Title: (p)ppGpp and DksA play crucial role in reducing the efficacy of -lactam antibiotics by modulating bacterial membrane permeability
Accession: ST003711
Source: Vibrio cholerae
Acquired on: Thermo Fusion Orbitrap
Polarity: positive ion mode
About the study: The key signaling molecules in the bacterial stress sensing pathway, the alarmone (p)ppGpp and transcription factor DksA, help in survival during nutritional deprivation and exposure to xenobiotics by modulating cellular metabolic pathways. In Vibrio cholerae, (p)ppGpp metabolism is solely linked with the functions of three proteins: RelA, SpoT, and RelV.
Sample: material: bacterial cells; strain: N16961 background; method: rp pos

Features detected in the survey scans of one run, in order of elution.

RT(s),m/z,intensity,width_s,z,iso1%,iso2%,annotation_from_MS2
31,132.150,1.9e5,7,-,-,-,
33,119.019,6.4e5,7,1,14,17,
33,105.003,5.3e5,7,-,-,-,
33,84.960,4.9e5,7,-,-,-,
33,102.970,4.0e5,5,-,-,-,
33,86.993,3.2e5,5,-,-,-,
33,132.998,3.2e5,5,-,-,-,
33,72.081,2.8e5,5,-,-,-,
33,148.976,2.7e5,5,-,-,-,
33,101.008,2.3e5,5,-,-,-,
33,133.035,2.0e5,5,-,-,-,
33,116.986,2.0e5,5,-,-,-,
33,147.014,1.8e5,5,-,-,-,
33,285.191,1.6e5,5,-,-,-,
33,130.965,1.5e5,5,-,-,-,
33,120.981,1.1e5,5,-,-,-,
33,151.009,1.1e5,5,-,-,-,
33,301.169,9.5e4,5,-,-,-,
33,107.001,8.5e4,9,-,-,-,
33,145.035,7.2e4,9,-,-,-,
33,162.991,6.3e4,5,-,-,-,
33,137.030,5.1e4,5,-,-,-,
34,147.113,1.5e5,5,-,-,-,
36,239.198,1.6e6,7,1,13,-,
36,297.240,3.4e5,9,1,18,-,
36,467.102,2.5e5,9,1,26,20,
36,283.224,1.8e5,7,1,15,-,C15H32NaO3+
36,393.083,1.6e5,7,-,-,-,
36,155.068,1.5e5,7,-,-,-,
36,136.073,1.2e5,7,-,-,-,
36,309.204,1.1e5,7,1,17,-,
36,161.094,8.4e4,7,-,-,-,
36,255.157,7.5e4,11,-,-,-,
36,141.089,6.3e4,9,-,-,-,
38,255.172,1.6e5,5,-,-,-,
38,313.214,9.2e4,7,-,-,-,
40,80.948,7.3e5,5,-,-,-,
40,142.948,2.0e5,7,-,-,-,
42,216.063,3.0e5,5,-,-,-,
42,283.019,1.9e5,9,-,-,-,
42,203.053,1.9e5,7,-,-,-,
42,399.145,1.5e5,5,-,-,-,S-adenosyl-L-methionine; C15H22N6O5S [M+H]+
42,147.077,1.4e5,5,-,-,-,
42,238.045,1.2e5,7,-,-,-,
42,90.055,1.1e5,5,-,-,-,
42,253.008,1.0e5,5,-,-,-,
43,148.061,1.4e7,5,1,5,-,C5H9NO4 [M+H]+
43,130.050,1.5e6,7,-,-,-,
43,98.984,5.6e5,9,-,-,-,
43,102.055,2.9e5,5,-,-,-,C4H8NO2+
43,247.058,2.8e5,7,-,-,-,
43,84.045,2.5e5,5,-,-,-,C4H6NO+
43,315.059,1.3e5,5,-,-,-,
43,449.117,1.3e5,5,-,-,-,
43,269.040,9.1e4,7,-,-,-,
43,104.071,8.6e4,5,-,-,-,
43,320.145,8.2e4,9,-,-,-,
43,291.130,7.3e4,7,-,-,-,
43,337.041,6.8e4,7,-,-,-,
43,173.021,6.4e4,7,-,-,-,
43,261.037,6.0e4,11,-,-,-,
43,243.026,5.9e4,7,-,-,-,
45,490.177,4.2e5,5,-,-,-,
45,369.150,1.9e5,5,-,-,-,
47,204.087,2.5e5,9,1,8,-,C8H14NO5+
47,244.079,1.5e5,9,-,-,-,
47,173.042,6.3e4,7,-,-,-,
49,116.071,1.5e6,7,-,-,-,
49,235.093,7.1e5,7,1,9,-,C8H15N2O6+
49,391.182,3.7e5,7,-,-,-,C15H27N4O8+
49,365.106,3.3e5,9,1,15,-,
49,217.082,3.0e5,5,-,-,-,C8H13N2O5+
49,196.095,2.7e5,7,-,-,-,
49,222.097,2.0e5,9,-,-,-,C8H16NO6+
49,427.095,2.0e5,5,-,-,-,
49,608.089,1.6e5,11,1,17,-,
49,325.113,1.5e5,7,-,-,-,
49,161.092,1.4e5,5,-,-,-,
49,360.150,9.6e4,7,-,-,-,
49,70.065,9.4e4,5,-,-,-,
49,667.229,8.7e4,7,-,-,-,
49,487.166,7.9e4,7,-,-,-,
49,257.074,6.8e4,7,-,-,-,
49,268.085,6.1e4,5,-,-,-,
49,465.169,6.0e4,7,-,-,-,
49,649.219,6.0e4,7,-,-,-,
49,262.103,5.3e4,5,-,-,-,
50,324.059,2.6e5,7,-,-,-,
50,131.118,2.3e5,7,-,-,-,N-acetylputrescine; C6H14N2O [M+H]+
50,306.130,1.9e5,7,-,-,-,
50,249.108,1.4e5,7,-,-,-,
50,527.158,1.2e5,7,-,-,-,
50,560.079,7.8e4,7,-,-,-,
50,219.098,5.8e4,5,-,-,-,
50,276.119,5.3e4,7,-,-,-,
54,217.032,5.1e4,11,-,-,-,
58,157.011,3.5e5,11,1,4,-,
58,218.981,7.0e4,11,-,-,-,
59,189.073,8.0e4,11,-,-,-,
63,101.003,5.9e5,12,1,3,5,
63,157.035,2.6e5,9,1,4,8,C4H13O2S2+
63,277.103,1.2e5,19,1,12,-,
63,179.017,9.2e4,9,-,-,-,
65,79.021,4.0e6,11,1,2,5,
65,231.613,3.6e5,9,2,21,-,
65,462.220,2.2e5,7,1,20,-,
65,162.974,5.4e4,11,-,-,-,
66,136.062,7.1e4,9,-,-,-,
68,152.057,1.3e6,9,1,6,-,C5H6N5O+
68,325.088,1.5e5,9,-,-,-,
68,303.106,9.5e4,9,-,-,-,C10H11N10O2+
70,118.086,1.0e6,9,1,6,-,
70,174.039,2.8e5,9,-,-,-,
70,72.081,2.3e5,9,1,5,-,
70,244.093,1.0e5,23,1,10,-,
70,395.142,6.4e4,9,-,-,-,
72,348.070,3.2e5,19,1,11,-,C10H14N5O7P [M+H]+
72,396.113,1.0e5,7,-,-,-,
72,148.097,7.9e4,11,-,-,-,C6H14NO3+
73,113.035,8.8e5,9,1,5,1,
73,245.063,4.2e5,9,1,9,-,
73,364.065,6.3e4,25,-,-,-,
73,261.037,5.4e4,9,-,-,-,
77,249.108,1.1e5,16,1,10,-,
77,231.098,5.1e4,16,1,14,-,
79,123.055,1.1e5,9,-,-,-,
81,124.039,6.4e6,7,1,6,-,
81,308.091,4.3e5,14,1,11,5,
86,150.058,9.2e5,11,1,6,5,Methionine; C5H11NO2S [M+H]+
86,133.032,1.3e5,9,-,-,-,C5H9O2S+
86,139.050,9.5e4,14,1,6,-,C6H7N2O2+
86,148.976,5.0e4,43,-,-,-,
88,171.026,5.2e4,9,-,-,-,
93,245.063,1.3e5,7,1,9,-,
97,215.016,5.0e4,14,-,-,-,
98,295.066,4.8e5,11,1,11,-,
98,159.028,3.2e5,14,1,6,-,
100,137.046,3.2e6,11,1,5,-,
100,273.084,4.6e5,9,1,12,-,C10H9N8O2+
109,446.119,2.5e5,427,-,-,-,
109,130.050,1.1e5,11,-,-,-,
112,462.147,5.1e4,452,1,34,-,
114,445.120,8.8e5,436,-,-,-,
114,148.976,5.9e4,66,-,-,-,
116,137.133,6.5e5,524,-,-,-,C10H17+
118,153.128,5.6e5,337,-,-,-,
118,248.032,9.9e4,9,1,8,-,Pyridoxal 5'-phosphate; C8H10NO6P [M+H]+
118,245.113,7.7e4,18,-,-,-,
127,85.101,7.7e4,354,-,-,-,
128,371.102,1.2e6,210,-,-,-,
128,223.064,2.2e5,191,-,-,-,
134,206.048,2.3e5,12,1,8,5,C7H12NO4S+
134,389.112,8.9e4,189,-,-,-,
144,267.059,5.1e5,12,1,10,1,
144,489.146,1.1e5,12,1,19,-,
144,511.128,1.0e5,12,1,21,-,
144,329.029,7.4e4,14,-,-,-,
146,245.077,5.7e5,12,1,10,2,
146,113.035,4.9e5,14,1,5,2,
151,234.243,7.2e4,166,-,-,-,C13H32NO2+
159,102.970,9.1e4,180,-,-,-,
159,118.943,5.0e4,118,-,-,-,
160,149.961,5.3e4,170,-,-,-,
166,182.081,7.6e5,12,1,10,-,Tyrosine; C9H11NO3 [M+H]+
167,165.055,7.4e4,12,1,13,-,
169,176.038,1.0e5,12,1,8,-,C6H10NO3S+
171,132.102,1.1e6,9,1,7,-,
171,86.097,2.4e5,9,1,6,-,C5H12N+
180,221.154,4.3e5,221,-,-,-,C14H21O2+
180,259.093,7.6e4,14,1,15,-,
187,132.102,2.9e6,9,1,6,-,C6H14NO2+
187,86.097,4.5e5,9,1,6,-,
189,307.083,2.6e5,21,2,23,-,
194,148.976,5.7e4,56,-,-,-,
203,152.057,3.0e5,10,1,5,-,C5H6N5O+
203,284.099,2.8e5,10,1,12,-,Guanosine; C10H13N5O5 [M+H]+
203,169.047,5.3e4,9,-,-,-,
211,240.201,6.5e4,129,-,-,-,
217,269.101,5.8e4,7,-,-,-,
218,268.104,2.7e6,9,1,11,-,
218,136.062,5.5e4,9,-,-,-,
224,380.112,1.7e5,7,-,-,-,
224,169.047,1.2e5,7,-,-,-,
224,129.055,6.1e4,7,-,-,-,
227,239.198,4.4e5,129,-,-,-,
227,252.109,1.5e5,5,-,-,-,
229,194.118,1.2e5,30,1,14,-,C11H16NO2+
231,306.081,1.2e5,11,-,-,-,
231,261.145,9.8e4,7,-,-,-,
233,284.099,1.6e7,7,1,11,1,C10H14N5O5+
233,137.046,7.1e6,9,1,5,-,
233,269.088,7.0e6,9,1,11,1,
233,537.169,4.9e6,7,1,21,3,
233,552.180,4.0e6,5,1,21,-,
233,152.057,2.8e6,7,1,5,-,
233,567.191,7.5e5,5,-,-,-,
233,285.096,2.7e5,5,-,-,-,
233,270.086,1.0e5,7,-,-,-,
233,153.054,5.4e4,7,-,-,-,
234,559.151,4.1e5,7,1,20,-,
